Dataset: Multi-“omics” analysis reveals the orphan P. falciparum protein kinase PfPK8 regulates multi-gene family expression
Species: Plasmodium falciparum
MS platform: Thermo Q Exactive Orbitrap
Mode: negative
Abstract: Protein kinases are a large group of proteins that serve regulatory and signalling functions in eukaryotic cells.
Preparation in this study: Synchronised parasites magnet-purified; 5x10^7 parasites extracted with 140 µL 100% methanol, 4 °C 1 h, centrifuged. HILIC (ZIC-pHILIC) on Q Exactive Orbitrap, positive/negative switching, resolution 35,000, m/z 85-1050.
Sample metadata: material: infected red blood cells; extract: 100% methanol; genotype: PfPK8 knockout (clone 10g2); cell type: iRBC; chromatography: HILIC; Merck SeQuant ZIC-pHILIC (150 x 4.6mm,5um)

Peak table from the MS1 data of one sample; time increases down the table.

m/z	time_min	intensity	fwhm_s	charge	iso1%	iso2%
232.903	16.00	7.5e4	36	-	-	-
282.020	16.01	3.1e5	14	2	23	-
685.007	16.01	1.3e5	11	1	25	-
100.985	16.01	1.2e5	26	-	-	-
782.984	16.01	1.1e5	10	1	22	-
152.986	16.03	1.1e5	16	-	-	-
587.030	16.03	6.6e4	13	-	-	-
527.958	16.06	8.5e4	23	-	-	-
308.058	16.06	6.6e4	63	-	-	-
500.972	16.08	2.2e5	14	1	14	-
317.147	16.08	9.0e4	12	-	-	-
836.960	16.08	8.6e4	11	-	-	-
415.123	16.08	6.6e4	10	-	-	-
603.965	16.08	5.1e4	18	-	-	-
505.988	16.09	4.5e5	23	1	11	-
112.994	16.09	2.3e5	6	-	-	-
641.007	16.09	2.2e5	12	1	15	-
317.098	16.09	1.5e5	13	-	-	-
445.119	16.09	9.2e4	7	-	-	-
426.022	16.09	6.1e4	32	-	-	-
445.002	16.09	5.8e4	10	-	-	-
543.030	16.11	3.9e5	12	1	14	-
738.984	16.11	2.3e5	11	1	19	-
198.054	16.11	1.8e5	12	-	-	-
415.076	16.11	1.2e5	12	-	-	-
565.011	16.11	1.1e5	9	-	-	-
467.035	16.11	1.1e5	12	-	-	-
662.985	16.15	1.7e5	11	1	15	-
336.994	16.15	1.3e5	12	-	-	-
379.955	16.15	1.3e5	11	-	-	-
369.010	16.15	8.2e4	7	-	-	-
630.063	16.15	7.2e4	9	-	-	-
891.114	16.15	6.5e4	7	-	-	-
728.040	16.15	5.2e4	9	-	-	-
239.017	16.16	5.1e5	12	-	-	-
760.963	16.16	5.9e4	8	-	-	-
205.984	16.16	5.8e4	11	-	-	-
303.961	16.18	6.8e4	11	-	-	-
241.012	16.18	5.6e4	13	-	-	-
112.977	16.20	1.6e5	23	-	-	-
401.938	16.20	5.3e4	14	-	-	-
598.213	16.21	1.2e5	11	-	-	-
96.964	16.21	9.2e4	6	-	-	-
458.153	16.21	5.7e4	15	-	-	-
112.972	16.21	5.3e4	8	-	-	-
500.236	16.23	5.1e5	12	1	26	-
583.071	16.23	1.3e5	12	1	18	-
287.029	16.25	8.5e4	10	-	-	-
409.100	16.25	7.4e4	11	-	-	-
507.076	16.25	6.8e4	11	-	-	-
485.094	16.27	1.5e5	12	-	-	-
380.134	16.27	9.4e4	22	1	21	-
605.053	16.27	5.5e4	10	-	-	-
415.146	16.27	5.3e4	26	-	-	-
96.976	16.28	1.1e5	26	-	-	-
263.041	16.28	9.0e4	9	-	-	-
282.157	16.30	4.0e5	25	1	14	-
219.563	16.30	1.1e5	11	-	-	-
170.022	16.30	8.4e4	13	-	-	-
456.079	16.30	5.8e4	12	-	-	-
374.168	16.32	7.7e4	12	-	-	-
538.109	16.32	6.2e4	14	-	-	-
147.030	16.32	6.1e4	103	-	-	-
358.102	16.33	3.6e5	12	1	13	-
273.015	16.33	2.9e5	11	-	-	-
440.132	16.33	2.3e5	13	1	22	-
242.115	16.33	2.3e5	11	1	12	-
370.990	16.33	9.4e4	10	-	-	-
627.372	16.33	6.7e4	14	-	-	-
351.080	16.35	1.3e5	8	-	-	-
294.995	16.35	8.0e4	11	-	-	-
282.107	16.35	7.5e4	12	-	-	-
380.085	16.35	6.5e4	12	-	-	-
273.002	16.35	6.2e4	15	-	-	-
197.018	16.37	5.3e4	11	-	-	-
360.116	16.37	5.3e4	11	-	-	-
112.979	16.38	1.0e5	11	-	-	-
361.030	16.38	8.2e4	9	-	-	-
307.080	16.38	5.2e4	71	-	-	-
303.083	16.40	4.7e5	13	1	15	-
401.060	16.40	2.2e5	13	-	-	-
579.986	16.40	6.4e4	12	-	-	-
180.522	16.42	8.7e4	10	-	-	-
96.977	16.42	8.5e4	14	-	-	-
384.033	16.44	1.2e5	11	1	16	-
482.010	16.44	1.0e5	12	-	-	-
558.004	16.44	8.6e4	12	-	-	-
460.028	16.45	4.7e5	12	1	14	4
397.130	16.45	3.9e5	19	-	-	-
319.044	16.45	2.9e5	13	1	10	-
100.985	16.45	1.5e5	26	-	-	-
394.059	16.45	1.2e5	17	-	-	-
259.141	16.45	7.3e4	13	-	-	-
285.073	16.45	6.6e4	11	-	-	-
193.072	16.45	5.8e4	104	-	-	-
296.082	16.45	5.3e4	17	-	-	-
725.109	16.45	5.2e4	10	1	20	-
134.047	16.47	4.5e5	18	1	6	-
275.089	16.47	4.3e5	12	1	13	-
148.044	16.47	6.5e4	19	-	-	-
417.021	16.47	6.1e4	13	-	-	-
362.002	16.47	5.5e4	13	-	-	-
373.066	16.48	7.5e4	13	-	-	-
862.026	16.48	5.2e4	14	-	-	-
840.045	16.50	2.5e5	14	1	32	9
398.133	16.50	7.8e4	20	-	-	-
764.050	16.50	6.1e4	13	1	41	-
309.507	16.52	1.2e5	14	2	24	-
620.017	16.52	6.2e4	12	-	-	-
112.994	16.54	2.2e5	22	-	-	-
439.097	16.54	1.5e5	13	1	22	-
178.051	16.54	6.1e4	13	-	-	-
492.101	16.54	5.8e4	12	-	-	-
187.098	16.54	5.4e4	343	-	-	-
487.306	16.55	1.2e5	45	-	-	-
274.141	16.57	3.7e5	23	-	-	-
470.118	16.57	3.3e5	13	1	18	-
282.963	16.57	7.7e4	13	-	-	-
568.096	16.57	6.8e4	10	-	-	-
357.000	16.58	3.6e5	13	1	7	-
118.951	16.58	1.1e5	95	-	-	-
330.108	16.58	9.7e4	13	-	-	-
323.147	16.58	9.5e4	12	-	-	-
185.567	16.58	8.9e4	12	-	-	-
394.124	16.58	7.9e4	12	-	-	-
349.054	16.58	6.4e4	22	-	-	-
632.172	16.58	5.5e4	11	1	30	-
289.116	16.60	7.4e4	11	-	-	-
378.983	16.60	6.7e4	14	-	-	-
302.147	16.64	7.8e4	13	-	-	-
112.972	16.64	6.1e4	24	-	-	-
375.152	16.65	7.5e4	11	-	-	-
112.977	16.67	1.8e5	26	-	-	-
289.068	16.67	9.7e4	11	-	-	-
149.009	16.69	4.0e5	50	1	5	-
338.990	16.69	2.4e5	11	1	9	-
402.011	16.69	2.1e5	13	-	-	-
304.079	16.69	1.2e5	13	-	-	-
180.952	16.69	7.2e4	48	-	-	-
262.994	16.70	6.4e4	11	-	-	-
360.971	16.70	5.8e4	10	-	-	-
112.996	16.72	1.2e5	37	-	-	-
300.097	16.72	1.1e5	15	-	-	-
136.962	16.74	7.8e4	63	-	-	-
275.018	16.75	4.9e5	13	1	9	-
375.116	16.75	6.2e4	21	-	-	-
318.094	16.77	9.7e4	15	-	-	-
514.327	16.79	2.3e5	71	1	30	-
288.084	16.79	7.6e4	18	-	-	-
523.055	16.81	1.3e5	12	1	21	-
136.950	16.81	9.8e4	66	-	-	-
744.084	16.81	8.5e4	13	1	32	-
436.039	16.81	8.0e4	11	-	-	-
447.063	16.81	5.2e4	10	-	-	-
370.055	16.82	5.6e4	12	-	-	-
360.049	16.84	7.2e4	13	-	-	-
98.967	16.86	6.8e4	4	-	-	-
158.944	16.86	6.4e4	28	-	-	-
88.988	16.87	1.3e5	29	-	-	-
598.211	16.87	7.8e4	15	1	35	-
166.023	16.87	6.7e4	334	-	-	-
236.024	16.89	1.3e5	11	-	-	-
275.089	16.91	3.9e5	11	1	12	-
243.062	16.91	2.7e5	10	1	5	-
112.992	16.91	1.8e5	17	-	-	-
505.161	16.91	6.2e4	15	1	31	-
98.956	16.92	7.9e4	10	-	-	-
283.055	16.92	7.4e4	15	-	-	-
219.036	16.92	6.5e4	12	-	-	-
98.967	16.92	6.1e4	4	-	-	-
359.040	16.94	2.2e5	10	-	-	-
277.035	16.94	1.6e5	11	-	-	-
112.989	16.94	1.2e5	11	-	-	-
299.017	16.94	1.1e5	12	-	-	-
201.038	16.94	7.6e4	14	-	-	-
526.172	16.96	9.0e4	13	-	-	-
281.005	16.98	9.1e4	11	-	-	-
378.979	16.98	5.5e4	9	-	-	-
483.202	16.99	1.3e5	50	1	28	-
229.083	16.99	9.2e4	13	-	-	-
161.046	16.99	8.3e4	21	-	-	-
469.186	16.99	8.2e4	40	1	21	-
98.956	17.01	1.2e5	5	-	-	-
112.977	17.02	1.7e5	15	-	-	-
112.996	17.02	1.3e5	7	-	-	-
507.087	17.02	6.6e4	9	-	-	-
776.469	17.04	2.4e5	54	1	35	13
89.024	17.04	1.8e5	7	-	-	-
269.039	17.04	1.3e5	11	-	-	-
345.023	17.06	5.0e5	12	1	12	5
367.006	17.06	8.0e4	9	-	-	-
217.119	17.07	3.0e5	12	1	9	-
112.978	17.07	8.9e4	8	-	-	-
361.100	17.07	6.6e4	13	-	-	-
98.956	17.09	1.2e5	11	-	-	-
393.109	17.09	1.1e5	12	1	21	-
304.079	17.09	8.7e4	13	-	-	-
731.098	17.13	2.7e5	13	1	29	21
649.098	17.13	7.7e4	14	-	-	-
305.069	17.14	4.8e5	11	2	26	-
829.070	17.14	1.2e5	15	-	-	-
807.089	17.14	1.1e5	11	1	28	18
633.126	17.16	3.4e5	14	1	28	13
747.071	17.16	7.5e4	13	1	32	20
753.077	17.16	6.0e4	14	1	39	27
166.975	17.17	2.8e5	12	-	-	-
264.942	17.17	1.9e5	11	-	-	-
88.988	17.19	1.9e5	11	-	-	-
112.994	17.21	1.8e5	11	-	-	-
588.076	17.23	6.6e4	12	1	13	-
275.018	17.28	7.0e4	14	-	-	-
96.966	17.28	5.8e4	8	-	-	-
541.324	17.31	6.8e4	12	1	30	-
90.971	17.31	6.3e4	76	-	-	-
112.977	17.33	1.7e5	13	-	-	-
482.961	17.34	1.5e5	34	-	-	-
88.988	17.36	2.8e5	17	-	-	-
173.009	17.38	4.6e5	13	1	8	-
129.019	17.38	1.3e5	13	-	-	-
314.896	17.38	6.6e4	23	-	-	-
404.043	17.40	6.2e4	51	-	-	-
216.919	17.41	3.1e5	74	-	-	-
158.935	17.43	9.5e4	276	-	-	-
96.965	17.45	5.7e4	8	-	-	-
138.971	17.47	2.0e5	16	-	-	-
112.976	17.47	1.6e5	7	-	-	-
134.916	17.48	1.2e5	31	-	-	-
174.938	17.48	7.2e4	24	-	-	-
290.968	17.50	3.5e5	13	1	7	-
89.024	17.50	1.9e5	36	-	-	-
336.858	17.50	1.9e5	12	-	-	-
136.940	17.50	1.4e5	25	-	-	-
176.917	17.50	8.8e4	12	-	-	-
352.832	17.50	7.3e4	11	-	-	-
97.959	17.50	6.1e4	14	-	-	-
118.942	17.51	4.6e5	33	-	-	-
314.877	17.51	2.9e5	11	-	-	-
388.935	17.51	2.1e5	9	1	10	-
195.926	17.51	1.7e5	11	-	-	-
434.831	17.51	6.3e4	14	-	-	-
292.895	17.51	5.7e4	8	-	-	-
180.942	17.51	5.5e4	33	-	-	-
196.932	17.53	1.8e5	11	-	-	-
314.863	17.53	9.0e4	9	-	-	-
238.891	17.53	7.7e4	17	-	-	-
434.825	17.53	6.6e4	8	-	-	-
134.865	17.53	5.3e4	65	-	-	-
232.883	17.55	2.8e5	16	-	-	-
218.905	17.55	1.4e5	16	-	-	-
330.844	17.55	5.6e4	11	-	-	-
152.918	17.58	8.0e4	22	-	-	-
412.845	17.58	7.5e4	13	-	-	-
194.952	17.58	6.3e4	11	-	-	-
308.047	17.60	7.0e4	23	-	-	-
159.066	17.61	7.5e4	620	-	-	-
191.043	17.63	8.2e4	6	-	-	-
288.987	17.65	3.8e5	10	1	8	-
154.966	17.65	9.3e4	62	-	-	-
190.996	17.65	8.1e4	13	-	-	-
442.017	17.65	5.4e4	18	-	-	-
191.001	17.66	1.8e5	12	-	-	-
345.214	17.66	1.7e5	14	1	18	-
105.936	17.66	8.3e4	312	-	-	-
452.029	17.66	7.6e4	12	-	-	-
193.024	17.68	1.6e5	15	-	-	-
310.968	17.68	1.2e5	12	-	-	-
87.008	17.68	8.9e4	16	-	-	-
230.999	17.68	7.5e4	13	-	-	-
190.991	17.68	6.5e4	9	-	-	-
158.082	17.68	5.5e4	610	-	-	-
474.012	17.70	8.2e4	13	-	-	-
112.972	17.70	5.1e4	7	-	-	-
212.989	17.71	8.9e4	12	1	10	-
376.044	17.71	8.6e4	12	-	-	-
111.009	17.73	2.1e5	13	-	-	-
213.001	17.73	1.2e5	12	-	-	-
143.071	17.75	5.3e4	618	-	-	-
112.979	17.78	1.4e5	33	-	-	-
702.039	17.80	6.0e4	14	1	15	-
604.070	17.81	4.8e5	13	1	19	-
203.104	17.83	2.2e5	13	1	10	-
317.147	17.85	9.0e4	13	1	21	-
116.929	17.86	1.6e5	4	-	-	-
474.196	17.86	5.2e4	12	-	-	-
96.963	17.88	6.2e4	27	-	-	-
112.993	17.90	1.7e5	11	-	-	-
462.067	17.92	4.3e5	13	1	20	4
88.988	17.92	1.3e5	8	-	-	-
560.037	17.92	8.7e4	13	1	19	-
402.046	17.92	8.3e4	10	-	-	-
484.049	17.92	6.4e4	13	1	13	-
304.079	17.93	1.7e5	12	1	14	-
230.530	17.93	9.1e4	13	2	22	-
216.928	17.95	9.6e4	110	-	-	-
260.125	18.05	8.4e4	13	-	-	-
277.141	18.07	7.4e4	48	-	-	-
1030.347	18.07	6.2e4	13	1	54	-
1128.320	18.07	5.3e4	7	1	33	-
520.056	18.10	6.4e4	13	1	24	-
444.070	18.10	6.2e4	11	-	-	-
112.999	18.12	5.3e4	4	-	-	-
89.024	18.14	1.8e5	29	1	4	-
112.993	18.14	1.6e5	15	-	-	-
112.977	18.14	1.5e5	4	-	-	-
464.098	18.17	1.1e5	12	1	23	-
174.947	18.17	5.5e4	113	-	-	-
112.977	18.21	1.7e5	4	-	-	-
302.147	18.22	1.0e5	13	1	12	-
274.141	18.24	1.3e5	11	-	-	-
112.996	18.27	7.1e4	13	-	-	-
304.061	18.27	5.2e4	16	-	-	-
390.116	18.33	7.6e4	14	1	24	-
320.978	18.34	2.4e5	12	-	-	-
88.988	18.36	8.7e4	15	-	-	-
98.967	18.36	6.7e4	10	-	-	-
112.994	18.40	1.4e5	18	-	-	-
112.978	18.40	1.0e5	4	-	-	-
376.100	18.40	5.5e4	16	1	24	-
504.158	18.41	5.5e4	14	1	21	-
238.900	18.53	5.5e4	123	-	-	-
579.027	18.55	8.6e4	13	1	21	-
136.962	18.56	8.1e4	226	-	-	-
112.994	18.58	1.8e5	8	-	-	-
112.979	18.60	9.3e4	10	-	-	-
88.988	18.60	6.9e4	34	-	-	-
112.979	18.65	1.2e5	10	-	-	-
98.967	18.65	6.1e4	9	-	-	-
112.977	18.70	2.0e5	6	-	-	-
112.993	18.77	1.8e5	7	-	-	-
373.209	18.79	6.0e4	12	-	-	-
90.971	18.84	1.0e5	84	-	-	-
112.994	18.89	1.7e5	10	-	-	-
112.975	18.89	1.2e5	9	-	-	-
160.949	18.89	8.3e4	308	-	-	-
641.382	18.89	6.1e4	26	-	-	-
640.379	18.94	1.7e5	23	-	-	-
158.944	18.94	9.2e4	255	-	-	-
98.967	18.98	6.1e4	13	-	-	-
166.054	19.01	2.7e5	343	-	-	-
112.999	19.07	5.8e4	27	-	-	-
112.978	19.09	1.7e5	20	-	-	-
112.976	19.14	1.7e5	9	-	-	-
143.083	19.21	1.5e5	274	1	4	-
98.967	19.21	6.7e4	14	-	-	-
112.979	19.26	1.3e5	18	-	-	-
112.994	19.38	2.0e5	11	-	-	-
112.975	19.38	1.1e5	19	-	-	-
98.967	19.38	5.4e4	6	-	-	-
98.967	19.47	6.2e4	4	-	-	-
112.994	19.51	1.7e5	8	-	-	-
320.062	19.53	1.6e5	12	1	11	-
369.251	19.53	8.7e4	209	-	-	-
242.140	19.57	5.4e4	340	-	-	-
713.474	19.58	1.0e5	143	-	-	-
453.335	19.58	6.3e4	104	-	-	-
487.306	19.60	3.5e5	145	1	29	35
111.020	19.60	2.6e5	65	-	-	-
213.161	19.61	1.1e5	285	-	-	-
90.971	19.63	1.3e5	53	-	-	-
370.234	19.63	8.4e4	232	-	-	-
180.952	19.63	6.7e4	211	-	-	-
169.098	19.63	6.6e4	339	-	-	-
98.967	19.63	5.9e4	22	-	-	-
679.503	19.65	5.1e4	201	-	-	-
399.250	19.66	1.1e5	187	-	-	-
386.238	19.66	1.0e5	345	-	-	-
740.498	19.68	2.7e5	199	-	-	-
226.165	19.68	8.4e4	314	-	-	-
112.977	19.70	1.9e5	4	-	-	-
241.156	19.70	1.5e5	203	-	-	-
678.500	19.71	2.2e5	217	-	-	-
112.993	19.76	1.2e5	9	-	-	-
741.499	19.81	8.8e4	181	-	-	-
112.995	19.83	1.4e5	4	-	-	-
90.971	19.88	1.1e5	7	-	-	-
98.967	19.93	5.6e4	5	-	-	-
98.967	20.00	5.9e4	25	-	-	-
281.108	20.02	2.4e5	40	-	-	-
263.097	20.05	1.7e5	35	1	14	-
112.977	20.07	1.8e5	8	-	-	-
112.992	20.07	1.1e5	14	-	-	-
90.971	20.13	1.2e5	15	-	-	-
112.977	20.20	1.5e5	4	-	-	-
138.942	20.20	5.1e4	231	-	-	-
116.960	20.22	1.4e5	304	-	-	-
112.994	20.25	1.7e5	15	-	-	-
112.975	20.25	5.4e4	8	-	-	-
188.939	20.27	8.7e4	154	-	-	-
90.971	20.29	1.1e5	7	-	-	-
112.977	20.37	1.8e5	4	-	-	-
112.996	20.37	9.7e4	11	-	-	-
112.992	20.39	1.1e5	12	-	-	-
112.978	20.44	1.6e5	11	-	-	-
112.994	20.51	1.9e5	11	-	-	-
112.976	20.51	1.1e5	7	-	-	-
204.913	20.51	6.8e4	227	-	-	-
112.979	20.57	9.7e4	7	-	-	-
184.968	20.63	8.5e4	260	-	-	-
196.976	20.64	6.8e4	14	-	-	-
103.015	20.66	6.8e4	612	-	-	-
